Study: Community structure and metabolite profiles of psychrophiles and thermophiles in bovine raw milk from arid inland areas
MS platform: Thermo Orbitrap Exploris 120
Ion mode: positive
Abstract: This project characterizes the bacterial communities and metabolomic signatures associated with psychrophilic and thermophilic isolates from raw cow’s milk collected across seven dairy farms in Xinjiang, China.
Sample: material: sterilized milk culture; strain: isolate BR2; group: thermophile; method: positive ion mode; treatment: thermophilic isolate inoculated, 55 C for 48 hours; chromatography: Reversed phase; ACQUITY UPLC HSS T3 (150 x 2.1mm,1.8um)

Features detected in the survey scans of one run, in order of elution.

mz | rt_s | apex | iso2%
106.0865 | 44 | 3.1e5 | -
553.8558 | 44 | 2.4e5 | -
236.9077 | 44 | 2.2e5 | -
320.8652 | 44 | 1.7e5 | -
317.1159 | 44 | 1.7e5 | -
308.8909 | 44 | 1.5e5 | -
444.8664 | 44 | 9.9e4 | -
302.1453 | 45 | 1.5e5 | -
842.2608 | 45 | 2.1e5 | -
283.0908 | 45 | 1.7e5 | -
195.1218 | 45 | 6.1e4 | -
688.1903 | 45 | 5.6e4 | -
761.2336 | 45 | 3.5e5 | -
941.2352 | 45 | 3.4e5 | -
889.2149 | 45 | 1.7e5 | -
779.1808 | 45 | 1.6e5 | -
680.2068 | 45 | 1.5e5 | -
923.2894 | 45 | 1.1e5 | -
262.0848 | 45 | 1.0e5 | -
904.1772 | 45 | 9.0e4 | -
105.0371 | 45 | 8.7e4 | -
276.8976 | 45 | 8.7e4 | -
110.0203 | 46 | 3.5e5 | -
677.1994 | 46 | 2.8e5 | -
825.1873 | 46 | 2.3e5 | -
685.1838 | 46 | 1.8e5 | -
216.1000 | 46 | 1.4e5 | -
312.0827 | 46 | 1.3e5 | -
773.1689 | 46 | 1.3e5 | -
588.1837 | 46 | 1.1e5 | -
905.1856 | 46 | 1.0e5 | -
297.1065 | 46 | 1.0e5 | -
460.5753 | 46 | 9.2e4 | -
167.9776 | 46 | 8.5e4 | -
669.2108 | 46 | 7.4e4 | -
112.5928 | 46 | 6.2e4 | -
595.1472 | 46 | 4.7e5 | -
848.7592 | 46 | 4.0e5 | -
604.1586 | 46 | 3.9e5 | -
199.9884 | 46 | 3.1e5 | -
172.0948 | 46 | 2.7e5 | -
507.1572 | 46 | 2.5e5 | -
433.0944 | 46 | 2.1e5 | -
139.9826 | 46 | 1.8e5 | -
742.1249 | 46 | 1.3e5 | -
673.2395 | 46 | 8.9e4 | -
522.1348 | 46 | 8.2e4 | -
130.9667 | 46 | 4.7e5 | -
455.1174 | 46 | 4.5e5 | -
171.9934 | 46 | 3.7e5 | -
589.1305 | 46 | 3.2e5 | -
929.2837 | 46 | 3.2e5 | -
937.2710 | 46 | 3.0e5 | -
137.9878 | 46 | 2.2e5 | -
228.0578 | 46 | 1.8e5 | -
858.2456 | 46 | 1.8e5 | -
759.2405 | 46 | 1.6e5 | -
436.1158 | 46 | 1.3e5 | -
204.9674 | 46 | 1.2e5 | -
100.0141 | 46 | 1.1e5 | -
136.0485 | 46 | 1.1e5 | -
217.1052 | 46 | 1.1e5 | -
163.9407 | 46 | 9.2e4 | -
261.1316 | 46 | 8.5e4 | -
829.1302 | 46 | 7.7e4 | -
387.5342 | 46 | 5.8e4 | -
264.0772 | 46 | 4.0e5 | -
606.1816 | 46 | 3.3e5 | -
281.5537 | 46 | 2.3e5 | -
293.0852 | 46 | 2.2e5 | -
848.3146 | 46 | 2.0e5 | -
427.0768 | 46 | 1.7e5 | -
468.0574 | 46 | 1.4e5 | -
162.9985 | 46 | 1.3e5 | -
195.9939 | 46 | 1.2e5 | -
470.0729 | 46 | 1.2e5 | -
561.1694 | 46 | 9.0e4 | -
146.1656 | 46 | 8.4e4 | -
211.5526 | 47 | 4.7e5 | -
282.0497 | 47 | 3.7e5 | -
597.1884 | 47 | 3.2e5 | -
614.6641 | 47 | 3.2e5 | -
678.2154 | 47 | 2.5e5 | -
554.0947 | 47 | 2.5e5 | -
540.0781 | 47 | 2.3e5 | -
417.1614 | 47 | 2.3e5 | -
556.0941 | 47 | 2.2e5 | -
355.0892 | 47 | 2.1e5 | -
115.9644 | 47 | 2.0e5 | -
441.6045 | 47 | 2.0e5 | -
181.0589 | 47 | 2.0e5 | -
133.0611 | 47 | 1.8e5 | -
236.0440 | 47 | 1.8e5 | -
649.2202 | 47 | 1.7e5 | -
667.2311 | 47 | 1.6e5 | -
172.9777 | 47 | 1.6e5 | -
394.0410 | 47 | 1.3e5 | -
151.5411 | 47 | 1.2e5 | -
693.1912 | 47 | 1.2e5 | -
718.1466 | 47 | 9.2e4 | -
938.2854 | 47 | 4.0e5 | -
497.1490 | 47 | 3.5e5 | -
509.1486 | 47 | 3.3e5 | -
263.0745 | 47 | 2.7e5 | -
109.0286 | 47 | 2.4e5 | -
279.0548 | 47 | 1.9e5 | -
120.0658 | 47 | 1.9e5 | -
113.0712 | 47 | 1.9e5 | -
441.1074 | 47 | 1.8e5 | -
131.9745 | 47 | 1.8e5 | -
594.2250 | 47 | 1.7e5 | -
774.7180 | 47 | 1.5e5 | -
131.0277 | 47 | 1.5e5 | -
369.3526 | 47 | 1.5e5 | -
209.0500 | 47 | 1.5e5 | -
869.2795 | 47 | 1.4e5 | -
318.0898 | 47 | 1.4e5 | -
549.0937 | 47 | 1.4e5 | -
547.1465 | 47 | 1.2e5 | -
284.0252 | 47 | 1.1e5 | -
946.2762 | 47 | 4.8e5 | -
505.1780 | 47 | 4.6e5 | -
154.9906 | 47 | 3.7e5 | -
154.9669 | 47 | 3.4e5 | -
122.5372 | 47 | 2.3e5 | -
174.9693 | 47 | 2.2e5 | -
367.0826 | 47 | 1.8e5 | -
437.1276 | 47 | 1.7e5 | -
556.2226 | 47 | 1.7e5 | -
197.9616 | 47 | 1.5e5 | -
363.1144 | 47 | 1.5e5 | -
671.2016 | 47 | 1.5e5 | -
160.0447 | 47 | 1.4e5 | -
759.7428 | 47 | 1.4e5 | -
131.5425 | 47 | 1.3e5 | -
847.3138 | 48 | 5.1e5 | -
644.2390 | 48 | 5.0e5 | -
865.2491 | 48 | 5.0e5 | -
347.0954 | 48 | 4.8e5 | -
487.1672 | 48 | 4.0e5 | -
857.7634 | 48 | 3.7e5 | -
161.0235 | 48 | 3.4e5 | -
516.1640 | 48 | 3.4e5 | -
776.7365 | 48 | 3.3e5 | -
129.5069 | 48 | 3.2e5 | -
452.1303 | 48 | 2.7e5 | -
148.5178 | 48 | 2.7e5 | -
453.1106 | 48 | 2.5e5 | -
369.0866 | 48 | 2.2e5 | -
529.1367 | 48 | 2.0e5 | -
434.1881 | 48 | 2.0e5 | -
183.0505 | 48 | 2.0e5 | -
392.0418 | 48 | 1.8e5 | -
261.9778 | 48 | 1.8e5 | -
432.1723 | 48 | 1.7e5 | -
185.9852 | 48 | 1.5e5 | -
148.0608 | 48 | 1.2e5 | -
106.0501 | 48 | 1.2e5 | -
477.5659 | 48 | 1.2e5 | -
355.0333 | 48 | 1.2e5 | -
786.2227 | 48 | 1.2e5 | -
115.0393 | 48 | 1.1e5 | -
619.2072 | 48 | 9.4e4 | -
738.1532 | 48 | 5.2e5 | -
155.9747 | 48 | 4.9e5 | -
279.9885 | 48 | 4.9e5 | -
259.0820 | 48 | 4.7e5 | -
622.1690 | 48 | 4.6e5 | -
707.2232 | 48 | 4.6e5 | -
306.0042 | 48 | 4.5e5 | -
258.0069 | 48 | 4.4e5 | -
190.0202 | 48 | 3.8e5 | -
220.5391 | 48 | 3.5e5 | -
372.0825 | 48 | 3.5e5 | -
139.5125 | 48 | 3.3e5 | -
215.9722 | 48 | 3.0e5 | -
159.0255 | 48 | 2.8e5 | -
271.0471 | 48 | 2.8e5 | -
219.0272 | 48 | 2.7e5 | -
542.1433 | 48 | 2.6e5 | -
300.0603 | 48 | 2.6e5 | -
220.5580 | 48 | 2.5e5 | -
383.1172 | 48 | 2.3e5 | -
184.9775 | 48 | 2.3e5 | -
355.1098 | 48 | 2.3e5 | -
276.0172 | 48 | 2.3e5 | -
151.0204 | 48 | 2.2e5 | -
435.1367 | 48 | 2.2e5 | -
234.9909 | 48 | 2.2e5 | -
292.0089 | 48 | 2.1e5 | -
438.0470 | 48 | 2.0e5 | -
210.5336 | 48 | 1.9e5 | -
202.0412 | 48 | 1.9e5 | -
379.0320 | 48 | 1.7e5 | -
237.0632 | 48 | 1.6e5 | -
380.1083 | 48 | 1.5e5 | -
182.0340 | 48 | 1.4e5 | -
615.6637 | 48 | 1.4e5 | -
180.9827 | 48 | 1.4e5 | -
326.0761 | 48 | 1.4e5 | -
229.9884 | 48 | 1.3e5 | -
279.2325 | 48 | 1.2e5 | -
142.0341 | 48 | 1.2e5 | -
102.0552 | 48 | 1.2e5 | -
231.9874 | 48 | 1.1e5 | -
558.5933 | 48 | 1.1e5 | -
181.0502 | 48 | 9.7e4 | -
253.0714 | 48 | 4.8e5 | -
541.1434 | 48 | 4.3e5 | -
291.0553 | 48 | 3.9e5 | -
387.0412 | 48 | 3.6e5 | -
244.0938 | 48 | 3.5e5 | -
180.0872 | 48 | 3.3e5 | -
167.9746 | 48 | 3.2e5 | -
229.0713 | 48 | 2.9e5 | -
216.9801 | 48 | 2.8e5 | -
210.0288 | 48 | 2.7e5 | -
456.0574 | 48 | 2.6e5 | -
186.9693 | 48 | 2.5e5 | -
380.0906 | 48 | 2.5e5 | -
243.9671 | 48 | 2.3e5 | -
288.0600 | 48 | 2.2e5 | -
378.0256 | 48 | 2.1e5 | -
460.1162 | 48 | 2.0e5 | -
282.9967 | 48 | 1.8e5 | -
531.1394 | 48 | 1.8e5 | -
221.5367 | 48 | 1.7e5 | -
366.1404 | 48 | 1.7e5 | -
395.1171 | 48 | 1.6e5 | -
147.5176 | 48 | 1.5e5 | -
567.1046 | 48 | 1.5e5 | -
317.0208 | 48 | 1.3e5 | -
211.0607 | 48 | 1.2e5 | -
369.0307 | 48 | 1.1e5 | -
153.0762 | 48 | 1.1e5 | -
258.1104 | 48 | 8.5e4 | -
330.1405 | 48 | 5.1e5 | -
223.0607 | 48 | 4.8e5 | -
412.0513 | 48 | 3.5e5 | -
198.0978 | 48 | 2.8e5 | -
241.0714 | 48 | 2.7e5 | -
322.0194 | 48 | 2.4e5 | -
410.0524 | 48 | 2.3e5 | -
486.0677 | 48 | 2.3e5 | -
159.0769 | 48 | 2.2e5 | -
295.1031 | 48 | 1.9e5 | -
283.0870 | 48 | 1.5e5 | -
775.1375 | 48 | 1.4e5 | -
119.0837 | 48 | 1.4e5 | -
741.1537 | 48 | 1.4e5 | -
371.3167 | 48 | 1.2e5 | -
228.0987 | 48 | 9.8e4 | -
207.0333 | 48 | 8.0e4 | -
595.0738 | 49 | 2.8e5 | -
332.1351 | 49 | 2.0e5 | -
597.1118 | 49 | 2.0e5 | -
272.1349 | 49 | 1.7e5 | -
173.0926 | 49 | 1.7e5 | -
579.1032 | 49 | 1.3e5 | -
126.0553 | 49 | 1.2e5 | -
453.0310 | 49 | 1.1e5 | -
432.0125 | 49 | 1.1e5 | -
757.1258 | 49 | 1.1e5 | -
435.0588 | 49 | 4.4e5 | -
269.9598 | 49 | 4.4e5 | -
445.0876 | 49 | 4.2e5 | -
138.0554 | 49 | 4.0e5 | -
272.9673 | 49 | 2.5e5 | -
399.0821 | 49 | 1.8e5 | -
427.0772 | 49 | 1.6e5 | -
349.1117 | 49 | 7.5e4 | -
388.1827 | 49 | 4.1e5 | -
184.0644 | 49 | 2.3e5 | -
271.9569 | 49 | 1.5e5 | -
249.0462 | 49 | 1.2e5 | -
319.1194 | 49 | 7.4e4 | -
283.0346 | 49 | 7.1e4 | -
423.0657 | 49 | 5.0e4 | -
244.0799 | 50 | 3.3e5 | -
186.0767 | 50 | 1.9e5 | -
139.0507 | 50 | 1.6e5 | -
256.0824 | 50 | 1.4e5 | -
305.9365 | 50 | 7.0e4 | -
300.1663 | 50 | 4.0e5 | -
146.0929 | 50 | 2.0e5 | -
144.1023 | 50 | 9.5e4 | -
300.1299 | 50 | 9.3e4 | -
222.0982 | 50 | 8.9e4 | -
344.1928 | 50 | 7.2e4 | -
307.9335 | 50 | 5.8e4 | -
428.3858 | 50 | 5.3e4 | -
242.1242 | 50 | 5.0e4 | -
126.0665 | 50 | 3.6e5 | -
168.0660 | 50 | 1.3e5 | -
242.1144 | 50 | 1.0e5 | -
391.1030 | 50 | 9.1e4 | -
177.0076 | 50 | 7.1e4 | -
326.0305 | 50 | 6.7e4 | -
225.0976 | 50 | 5.5e4 | -
163.1235 | 51 | 2.1e5 | -
330.1770 | 51 | 1.6e5 | -
188.0924 | 51 | 1.0e5 | -
358.1719 | 51 | 6.0e4 | -
222.1131 | 51 | 4.3e5 | -
305.0852 | 51 | 3.3e5 | -
178.1232 | 51 | 2.6e5 | -
189.9596 | 51 | 1.6e5 | -
333.1167 | 51 | 1.1e5 | -
176.9280 | 51 | 8.3e4 | -
288.1063 | 51 | 7.0e4 | -
379.1223 | 51 | 7.0e4 | -
421.3208 | 51 | 5.8e4 | -
102.0906 | 51 | 5.5e4 | -
181.9433 | 51 | 5.0e4 | -
130.0866 | 51 | 3.3e5 | -
319.1010 | 51 | 2.8e5 | -
385.3440 | 51 | 2.6e5 | -
174.1494 | 51 | 1.8e5 | -
166.9436 | 51 | 1.2e5 | -
291.1060 | 51 | 1.1e5 | -
170.0816 | 51 | 7.9e4 | -
156.9665 | 51 | 6.9e4 | -
191.9567 | 51 | 6.2e4 | -
342.1768 | 51 | 5.8e4 | -
594.1600 | 51 | 5.6e4 | -
460.2039 | 51 | 5.4e4 | -
151.9379 | 51 | 1.6e5 | -
585.3761 | 51 | 1.3e5 | -
406.7867 | 51 | 1.2e5 | -
298.1871 | 51 | 9.5e4 | -
148.9330 | 51 | 5.9e4 | -
283.1761 | 51 | 5.4e4 | -
153.9372 | 51 | 4.8e4 | -
397.3842 | 51 | 4.7e4 | -
268.1049 | 52 | 3.4e5 | -
362.7601 | 52 | 2.4e5 | -
130.0502 | 52 | 2.4e5 | -
261.0955 | 52 | 1.6e5 | -
565.3640 | 52 | 1.5e5 | -
315.2049 | 52 | 1.3e5 | -
529.3862 | 52 | 1.3e5 | -
352.1249 | 52 | 9.0e4 | -
193.1753 | 52 | 8.0e4 | -
479.3077 | 52 | 5.8e4 | -
595.1561 | 52 | 5.6e4 | -
108.0811 | 52 | 5.5e4 | -
519.1404 | 52 | 5.5e4 | -
567.3609 | 52 | 5.3e4 | -
172.1339 | 52 | 5.0e4 | -
291.0851 | 52 | 5.0e4 | -
316.1032 | 52 | 4.7e4 | -
242.1758 | 52 | 4.1e5 | -
203.1788 | 52 | 3.7e5 | -
125.9866 | 52 | 3.6e5 | -
102.0915 | 52 | 3.6e5 | -
208.1340 | 52 | 2.1e5 | -
164.0346 | 52 | 1.7e5 | -
290.2336 | 52 | 1.6e5 | -
124.0873 | 52 | 1.5e5 | -
344.0988 | 52 | 1.4e5 | -
156.1387 | 52 | 1.1e5 | -
166.0980 | 52 | 9.0e4 | -
343.0252 | 52 | 8.6e4 | -
395.3047 | 52 | 8.3e4 | -
178.9500 | 52 | 7.0e4 | -
269.0889 | 52 | 6.5e4 | -
437.1642 | 52 | 6.2e4 | -
686.1724 | 52 | 5.7e4 | -
251.0351 | 52 | 4.6e4 | -
174.9538 | 52 | 5.2e5 | -
160.1337 | 52 | 5.0e5 | -
284.0999 | 52 | 4.6e5 | -
245.0776 | 52 | 3.4e5 | -
182.0817 | 52 | 3.0e5 | -
247.1675 | 52 | 2.7e5 | -
293.1919 | 52 | 2.5e5 | -
146.1180 | 52 | 2.4e5 | -
133.9273 | 52 | 2.3e5 | -
122.0968 | 52 | 1.7e5 | -
253.1291 | 52 | 1.7e5 | -
394.1357 | 52 | 1.6e5 | -
165.1140 | 52 | 1.2e5 | -
237.1241 | 52 | 1.2e5 | -
264.1889 | 52 | 1.2e5 | -
477.3103 | 52 | 1.1e5 | -
593.1594 | 52 | 1.0e5 | -
523.1784 | 52 | 9.8e4 | -
172.1700 | 52 | 8.3e4 | -
182.0454 | 52 | 8.2e4 | -
290.1900 | 52 | 7.0e4 | -
331.1010 | 52 | 6.7e4 | -
118.1229 | 52 | 6.5e4 | -
199.1574 | 52 | 6.4e4 | -
376.1250 | 52 | 6.1e4 | -
238.1446 | 52 | 5.0e4 | -
172.1531 | 52 | 4.9e4 | -
303.1062 | 52 | 4.9e4 | -
180.0661 | 52 | 4.8e4 | -
138.0918 | 52 | 4.8e4 | -
563.3476 | 52 | 4.7e4 | -
